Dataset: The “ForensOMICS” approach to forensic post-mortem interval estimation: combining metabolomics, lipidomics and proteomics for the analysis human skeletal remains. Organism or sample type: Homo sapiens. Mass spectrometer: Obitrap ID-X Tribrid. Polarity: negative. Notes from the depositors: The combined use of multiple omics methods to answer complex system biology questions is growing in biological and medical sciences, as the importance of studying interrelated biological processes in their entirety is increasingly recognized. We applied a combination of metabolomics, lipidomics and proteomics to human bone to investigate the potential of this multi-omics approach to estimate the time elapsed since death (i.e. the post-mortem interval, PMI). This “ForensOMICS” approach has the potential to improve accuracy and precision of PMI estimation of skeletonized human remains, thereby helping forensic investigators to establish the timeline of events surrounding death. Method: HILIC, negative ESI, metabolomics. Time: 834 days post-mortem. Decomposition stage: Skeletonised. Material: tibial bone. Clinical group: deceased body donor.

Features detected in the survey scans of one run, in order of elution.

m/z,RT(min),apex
1142.670,5.79,4.2e4
442.892,5.81,7.2e4
445.258,5.83,1.2e5
517.297,5.83,6.9e4
605.334,5.83,6.1e4
835.530,5.83,5.6e4
593.523,5.83,3.7e4
651.565,5.83,3.5e4
412.121,5.84,7.8e4
751.533,5.86,9.2e4
1118.713,5.86,5.5e4
1107.682,5.89,1.5e5
490.378,5.89,8.5e4
801.534,5.89,7.3e4
1117.711,5.89,7.2e4
633.411,5.89,5.1e4
1037.718,5.89,4.8e4
672.514,5.89,4.8e4
850.577,5.89,4.7e4
645.495,5.89,3.7e4
869.520,5.89,3.7e4
1081.666,5.90,1.9e5
655.524,5.90,9.5e4
767.529,5.90,9.1e4
757.417,5.90,9.0e4
650.366,5.90,4.3e4
410.341,5.90,4.1e4
1091.690,5.92,8.1e4
660.430,5.93,7.2e4
758.419,5.93,4.6e4
823.530,5.94,8.9e4
511.276,5.94,5.7e4
671.463,5.94,5.1e4
764.575,5.94,4.5e4
763.572,5.97,8.4e4
578.866,5.97,4.8e4
873.590,5.99,1.6e5
674.473,5.99,4.3e4
822.593,6.00,1.2e5
769.557,6.00,1.2e5
